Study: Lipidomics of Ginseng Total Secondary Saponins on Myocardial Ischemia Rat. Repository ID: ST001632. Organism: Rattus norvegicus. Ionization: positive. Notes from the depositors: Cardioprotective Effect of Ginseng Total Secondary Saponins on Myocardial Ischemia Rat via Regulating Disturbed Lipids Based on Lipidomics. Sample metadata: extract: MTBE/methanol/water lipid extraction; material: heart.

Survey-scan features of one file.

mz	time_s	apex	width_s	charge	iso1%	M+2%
405.148	189	8.5e3	3	-	-	-
679.511	199	3.6e4	7	1	42	-
701.493	199	2.3e4	5	1	39	-
696.537	199	1.2e4	4	1	33	-
814.577	204	2.5e4	6	1	41	11
792.595	204	1.2e4	8	1	55	-
415.169	236	5.2e4	4	1	24	-
435.167	277	2.2e4	8	1	19	44
590.237	334	3.3e4	5	1	33	-
543.261	357	4.1e4	7	1	29	42
783.426	357	1.1e4	5	1	43	52
594.160	384	3.8e4	6	1	29	-
663.289	396	1.8e4	10	1	33	-
680.317	396	9.1e3	12	-	-	-
440.337	399	8.2e3	6	-	-	-
621.299	404	1.3e4	17	-	-	-
647.233	405	1.2e4	20	1	35	-
625.251	406	4.1e4	22	1	27	-
603.269	407	1.1e5	15	1	26	4
620.295	407	5.2e4	14	-	-	-
702.497	407	8.8e3	18	-	-	-
542.324	414	3.3e4	6	1	25	-
476.277	415	8.2e3	4	-	-	-
468.308	416	2.0e4	6	-	-	-
701.493	417	2.0e4	55	-	-	-
815.580	417	1.2e4	51	-	-	-
500.277	418	3.8e4	7	1	29	-
792.594	419	1.3e4	39	-	-	-
614.329	420	6.3e4	6	1	35	-
597.303	420	2.5e4	6	1	26	-
619.285	420	2.3e4	5	-	-	-
518.324	420	1.6e4	10	-	-	-
662.329	420	1.5e4	5	-	-	-
638.329	423	2.6e5	6	1	31	5
643.285	423	7.5e4	6	1	33	-
621.303	423	7.1e4	6	1	33	-
665.266	423	1.4e4	7	-	-	-
603.293	423	1.0e4	6	-	-	-
494.324	424	8.3e4	6	1	24	-
516.306	424	1.6e4	5	-	-	-
522.283	426	2.6e4	6	-	-	-
809.622	426	9.4e3	15	-	-	-
570.283	427	5.5e4	6	1	27	-
592.264	428	9.2e3	4	-	-	-
501.280	429	9.1e3	6	-	-	-
546.282	430	8.5e4	6	1	26	-
814.577	430	2.6e4	51	-	-	-
679.511	430	1.7e4	48	1	45	-
568.265	430	1.6e4	4	-	-	-
452.277	430	1.2e4	4	-	-	-
614.329	431	4.4e4	6	1	27	-
597.303	431	1.7e4	6	-	-	-
619.285	431	1.5e4	5	-	-	-
644.288	432	1.1e4	7	-	-	-
621.303	433	2.5e4	7	-	-	-
603.293	433	1.5e4	7	1	30	-
495.327	437	2.0e4	6	-	-	-
482.324	437	1.4e4	7	-	-	-
478.322	438	6.7e4	8	1	38	-
522.282	438	9.0e3	5	-	-	-
546.282	439	2.5e4	7	-	-	-
509.287	439	2.2e4	5	-	-	-
531.269	439	1.5e4	5	-	-	-
526.314	440	3.1e4	6	1	30	-
452.277	442	9.9e3	5	-	-	-
590.321	443	9.5e4	6	1	47	-
568.339	444	1.4e6	5	1	32	6
542.321	444	2.0e5	5	1	28	-
520.340	445	2.7e6	5	1	26	3
1039.673	445	1.5e5	5	1	56	-
544.339	447	3.8e6	8	1	28	3
1063.673	447	2.4e5	4	1	69	-
566.321	447	1.2e5	7	-	-	-
1087.672	448	1.7e5	5	1	57	-
545.329	448	2.6e4	7	-	-	-
1069.626	449	2.7e5	6	1	60	-
544.316	449	4.3e4	6	-	-	-
1051.578	451	1.7e5	6	1	70	-
544.325	451	8.2e4	9	-	-	-
526.293	451	1.1e6	7	1	31	-
1027.578	452	3.1e5	5	1	47	-
478.293	452	1.7e5	5	1	22	-
502.279	452	2.8e4	5	-	-	-
979.578	453	1.4e5	5	-	-	-
502.293	454	1.8e6	5	1	29	-
1003.578	454	7.0e5	5	1	54	17
568.340	454	5.0e5	5	1	30	-
524.275	454	7.5e4	6	-	-	-
503.285	454	1.7e4	11	-	-	-
1021.626	457	1.2e5	9	1	36	-
520.340	458	1.4e6	6	1	24	3
1045.625	458	1.8e5	6	-	-	-
546.346	458	9.0e4	5	-	-	-
1051.578	459	1.5e5	5	1	53	-
526.293	460	9.7e5	6	1	32	-
566.321	460	5.1e4	4	-	-	-
544.356	460	2.0e4	4	-	-	-
502.313	460	2.1e4	4	-	-	-
570.355	461	2.6e5	5	-	-	-
478.293	461	1.5e5	5	-	-	-
502.293	462	1.6e6	7	-	-	-
1003.578	462	4.9e5	5	1	50	17
979.578	462	1.5e5	5	1	51	-
514.292	462	6.4e4	7	-	-	-
504.298	462	3.6e4	5	-	-	-
1029.593	466	6.9e4	6	-	-	-
502.255	466	1.2e4	6	-	-	-
529.312	467	1.1e5	7	-	-	-
1023.641	467	4.1e4	4	-	-	-
944.598	468	4.4e4	5	1	60	-
496.361	468	1.6e4	6	-	-	-
496.340	470	1.7e6	6	1	27	3
502.314	470	2.2e5	5	1	20	-
490.293	470	1.8e5	5	-	-	-
968.599	470	9.7e4	5	1	53	-
473.266	470	6.9e4	6	-	-	-
466.293	470	6.8e4	5	-	-	-
980.620	470	5.0e4	3	-	-	-
518.322	470	4.9e4	7	-	-	-
986.571	470	3.3e4	5	-	-	-
485.287	470	3.0e5	6	1	17	-
546.355	470	1.5e5	5	-	-	-
570.355	470	1.5e5	6	1	27	-
507.269	470	6.5e4	5	-	-	-
938.573	473	3.5e4	5	1	52	-
454.293	474	2.9e5	5	1	18	-
907.578	474	3.4e4	5	-	-	-
476.275	474	2.3e4	5	-	-	-
528.308	475	4.3e5	6	1	25	-
981.593	475	5.0e4	5	1	42	-
550.290	475	2.9e4	5	-	-	-
814.577	475	1.8e4	7	-	-	-
964.588	476	5.6e4	5	-	-	-
1038.606	476	4.2e4	5	-	-	-
511.303	477	2.5e5	7	1	25	-
533.285	477	5.9e4	7	-	-	-
528.329	478	3.8e5	7	1	23	-
1006.635	480	8.7e4	5	-	-	-
511.290	480	1.5e4	5	-	-	-
496.339	481	4.0e6	5	1	26	2
518.322	481	2.7e5	5	1	24	-
991.672	481	2.6e5	5	1	52	15
516.308	481	4.0e4	3	-	-	-
1017.688	482	6.5e4	5	1	64	-
949.625	484	6.6e4	5	1	54	-
498.347	484	2.8e4	4	-	-	-
522.371	484	1.5e4	9	-	-	-
981.594	485	5.6e4	5	-	-	-
522.342	485	5.3e4	7	1	30	-
522.333	485	2.3e4	7	-	-	-
907.578	486	1.7e5	5	1	42	-
544.337	486	1.0e5	7	1	24	-
522.355	487	2.1e6	7	1	26	3
454.293	487	6.8e5	6	1	22	-
975.641	487	1.6e5	5	1	62	-
964.588	487	1.0e5	5	1	61	-
1032.651	489	4.3e4	4	-	-	-
511.303	490	2.2e5	7	1	27	-
528.329	490	2.1e5	6	-	-	-
933.592	490	4.5e4	5	-	-	-
990.604	491	3.9e4	6	-	-	-
480.308	494	6.7e5	8	1	23	-
959.609	494	1.3e5	6	1	43	-
904.567	494	1.1e5	5	1	42	-
502.290	494	6.2e4	7	-	-	-
442.293	495	7.4e4	7	-	-	-
425.266	495	6.7e4	7	-	-	-
572.371	496	2.3e5	5	1	27	-
1001.657	496	3.5e4	12	1	58	-
946.613	496	2.3e4	10	-	-	-
522.355	500	1.2e6	7	1	29	3
544.337	500	1.1e5	5	1	28	-
530.324	502	8.3e5	6	1	30	-
482.360	502	1.2e5	5	1	28	-
1059.642	502	3.7e4	5	-	-	-
1009.626	503	9.6e4	6	1	47	-
548.371	503	5.3e4	7	-	-	-
959.609	505	1.1e5	5	1	51	-
480.308	506	7.0e5	6	1	24	3
502.290	506	8.9e4	5	-	-	-
573.374	506	2.8e4	6	-	-	-
403.233	509	1.2e5	6	-	-	-
425.214	509	6.0e4	6	-	-	-
506.324	509	2.3e4	5	-	-	-
530.324	511	8.2e5	6	1	26	3
552.306	511	8.8e4	6	1	25	-
1059.642	511	5.6e4	5	1	49	-
980.598	511	4.8e4	6	1	46	-
473.264	511	2.8e4	7	-	-	-
468.308	511	7.6e4	6	-	-	-
451.282	511	4.8e4	6	-	-	-
510.355	513	8.2e4	6	1	34	-
458.384	513	2.0e4	10	-	-	-
644.207	515	2.4e5	17	1	38	-
704.265	515	1.9e5	16	1	38	11
618.361	515	1.3e5	6	1	23	-
601.334	515	9.9e4	6	1	23	-
713.198	515	5.5e4	15	1	22	-
548.371	515	4.6e4	6	-	-	-
623.316	515	4.0e4	8	-	-	-
685.234	515	3.8e4	15	1	47	-
583.324	515	3.3e4	4	-	-	-
518.324	516	4.3e4	6	-	-	-
501.297	517	1.8e4	5	-	-	-
712.195	521	1.3e5	20	-	-	-
508.376	521	5.4e4	6	-	-	-
713.247	521	3.2e4	6	-	-	-
791.332	521	1.4e4	10	-	-	-
526.314	522	1.3e5	7	1	27	-
712.245	525	7.4e4	11	-	-	-
646.214	526	1.4e4	24	-	-	-
556.339	527	2.3e4	6	-	-	-
440.373	527	2.0e4	6	-	-	-
642.212	531	1.1e4	16	-	-	-
701.493	532	1.9e4	7	-	-	-
425.215	532	1.9e4	15	-	-	-
841.385	532	1.3e4	16	-	-	-
524.371	533	3.7e5	6	1	26	-
546.353	533	3.5e4	4	1	32	-
814.577	533	2.4e4	6	1	76	-
403.232	533	2.0e4	12	-	-	-
513.319	534	1.7e4	6	-	-	-
482.324	539	1.3e5	6	-	-	-
504.306	539	2.6e4	5	-	-	-
679.511	539	1.9e4	11	-	-	-
792.594	540	1.6e4	13	-	-	-
525.361	543	2.0e4	8	-	-	-
532.340	543	1.9e4	7	-	-	-
524.400	543	1.9e4	8	-	-	-
1047.735	546	1.7e5	6	1	49	-
524.371	547	3.2e6	8	1	29	4
546.353	547	4.3e5	8	1	23	-
1005.688	549	1.3e5	6	1	56	-
482.312	549	2.5e4	4	-	-	-
482.324	550	1.7e6	5	1	23	-
963.641	550	3.6e5	5	1	54	-
504.306	550	1.3e5	6	-	-	-
934.614	554	1.7e5	5	1	49	-
956.597	554	3.8e4	5	-	-	-
470.324	555	2.2e5	7	1	23	-
905.587	556	7.5e4	6	1	46	-
475.279	556	7.5e4	6	-	-	-
435.287	556	4.0e4	6	-	-	-
922.614	556	2.3e4	5	-	-	-
453.297	557	1.8e5	6	1	26	-
927.569	557	3.0e4	5	-	-	-
550.386	558	4.4e4	6	-	-	-
487.282	558	1.8e4	6	-	-	-
509.264	559	3.4e4	6	-	-	-
497.261	559	1.3e4	7	-	-	-
680.513	559	8.3e3	15	-	-	-
483.327	561	9.2e3	6	-	-	-
508.340	562	3.7e4	8	1	20	-
712.195	562	3.3e4	12	-	-	-
558.355	562	2.4e4	5	-	-	-
705.268	562	1.5e4	21	-	-	-
510.391	566	1.6e4	6	-	-	-
713.198	566	1.3e4	18	-	-	-
486.415	567	1.0e4	10	-	-	-
442.389	569	4.7e4	8	1	24	-
713.248	570	8.0e3	43	-	-	-
468.345	572	1.2e4	6	-	-	-
686.572	573	3.1e4	5	-	-	-
691.527	573	2.5e4	5	-	-	-
538.387	575	4.0e4	5	1	22	-
425.214	575	1.7e4	5	-	-	-
512.431	575	9.4e3	8	-	-	-
712.245	578	1.8e4	25	-	-	-
468.405	579	1.4e4	7	-	-	-
496.340	581	1.8e4	6	-	-	-
600.238	583	8.3e3	15	-	-	-
680.515	586	1.0e4	6	-	-	-
421.271	586	8.4e3	5	-	-	-
738.604	587	6.2e4	5	1	42	-
461.264	587	4.4e4	7	1	22	-
743.559	587	3.1e4	5	1	47	-
403.233	587	2.3e4	7	-	-	-
792.595	587	1.7e4	13	1	59	-
737.608	587	1.3e4	5	-	-	-
456.308	587	1.0e4	8	-	-	-
809.622	587	8.8e3	10	-	-	-
927.660	587	8.7e3	7	-	-	-
439.282	588	2.6e4	8	1	27	-
484.339	588	8.3e3	7	-	-	-
899.539	588	7.9e3	5	-	-	-
696.537	589	7.8e3	12	-	-	-
494.420	591	2.3e4	6	1	24	-
591.296	591	2.2e4	7	-	-	-
602.235	593	1.2e4	8	-	-	-
668.449	596	1.6e4	5	-	-	-
654.331	601	2.9e4	6	1	35	-
439.133	601	2.6e4	7	-	-	-
441.131	601	9.4e3	7	-	-	-
552.402	602	1.1e4	8	-	-	-
425.214	605	2.4e4	23	1	24	-
510.355	606	1.3e4	7	-	-	-
470.420	617	3.0e4	7	1	33	-
496.436	622	1.8e4	8	-	-	-
701.493	623	5.8e4	13	1	35	-
814.577	624	6.9e4	8	1	45	-
793.597	625	1.0e4	6	-	-	-
927.661	626	1.2e4	7	1	68	-
733.453	629	1.1e4	5	-	-	-
717.457	634	2.5e5	5	1	49	10
449.303	634	3.0e4	5	-	-	-
535.351	634	8.9e3	6	-	-	-
467.313	635	1.3e5	7	1	23	-
489.295	635	1.1e5	6	1	27	-
484.340	635	4.8e4	7	1	23	-
738.387	635	3.2e4	6	1	44	-
490.426	635	1.3e4	9	-	-	-
603.269	635	1.1e4	7	-	-	-
724.511	641	1.3e4	4	-	-	-
554.176	641	1.2e4	5	-	-	-
403.233	641	6.1e4	16	1	22	-
942.546	642	1.6e5	10	1	57	15
925.520	642	1.1e5	10	1	52	15
947.502	642	2.6e4	14	1	51	-
413.266	642	1.4e4	8	-	-	-
472.296	642	1.3e4	4	-	-	-
679.511	643	3.4e4	14	-	-	-
482.284	643	1.7e4	4	-	-	-
420.259	643	8.9e3	6	-	-	-
792.594	644	1.7e4	20	1	43	-
907.510	644	1.2e4	8	-	-	-
814.577	645	6.3e4	13	1	43	-
702.496	645	2.4e4	14	-	-	-
927.661	646	1.2e4	11	-	-	-
680.514	647	1.2e4	12	-	-	-
545.402	647	9.4e3	9	-	-	-
559.417	648	1.2e4	5	-	-	-
442.389	652	6.7e4	9	1	28	-
447.344	652	4.6e4	10	1	27	-
463.318	652	1.1e4	7	-	-	-
712.245	652	7.9e3	8	-	-	-
498.452	656	2.4e4	6	1	31	-
524.467	658	1.4e4	8	-	-	-
815.491	658	9.7e3	16	-	-	-
495.404	660	8.3e3	6	-	-	-
798.587	660	1.2e5	8	1	57	17
803.543	661	4.2e5	8	1	50	15
429.240	661	7.1e4	8	1	22	-
819.517	661	2.9e4	6	1	50	-
477.394	663	1.3e4	10	-	-	-
927.537	663	1.1e4	8	-	-	-
413.266	664	2.0e5	9	1	28	-
454.293	664	9.1e4	8	1	26	-
675.676	664	6.2e4	5	1	53	-
944.564	664	1.7e4	8	1	52	-
403.233	665	5.1e4	13	-	-	-
754.634	665	1.9e4	6	-	-	-
880.509	665	1.9e4	12	-	-	-
425.215	665	1.8e4	11	-	-	-
447.344	666	1.0e4	11	-	-	-
863.483	668	1.5e4	10	-	-	-
881.513	669	8.1e3	9	-	-	-
930.525	670	2.6e4	7	-	-	-
942.546	672	3.1e5	6	1	52	15
925.520	672	1.5e5	7	1	63	12
814.577	672	5.3e4	8	1	38	-
947.501	672	2.3e4	7	1	62	-
913.500	672	1.2e4	7	-	-	-
463.378	673	6.2e4	4	-	-	-
856.510	673	2.4e4	6	-	-	-
927.661	674	2.2e4	6	-	-	-
945.555	674	9.2e3	7	-	-	-
882.525	677	1.2e6	12	1	49	11
865.498	677	6.7e5	12	1	44	12
887.480	677	1.4e5	14	1	45	-
599.503	677	7.9e4	12	-	-	-
512.467	677	3.1e4	5	-	-	-
884.548	680	2.6e4	5	1	72	-
473.318	682	4.4e4	5	-	-	-
490.344	682	3.3e4	5	-	-	-
441.262	682	2.4e4	10	-	-	-
882.460	682	1.2e4	15	-	-	-
865.543	682	1.0e4	9	-	-	-
600.506	683	2.8e4	5	1	24	-
865.463	684	1.8e4	17	-	-	-
792.595	686	5.4e4	29	1	60	-
860.543	686	3.5e4	6	-	-	-
679.511	687	7.5e4	22	-	-	-
696.537	687	1.9e4	21	-	-	-
905.679	687	1.6e4	9	-	-	-
526.483	688	3.0e4	6	-	-	-
836.543	690	6.6e4	6	1	46	-
809.622	690	2.6e4	8	-	-	-
680.514	690	2.5e4	8	-	-	-
868.508	690	2.3e4	19	-	-	-
419.315	691	1.7e4	6	-	-	-
801.552	694	1.2e5	5	1	39	-
944.565	694	1.2e4	6	-	-	-
851.483	694	1.0e4	4	-	-	-
887.562	696	1.5e4	4	-	-	-
812.543	697	2.3e4	6	-	-	-
788.543	697	3.0e4	5	-	-	-
828.553	701	5.0e4	5	-	-	-
878.569	702	4.2e5	5	1	59	17
675.543	702	2.9e5	5	1	35	-
927.660	702	2.7e4	6	-	-	-
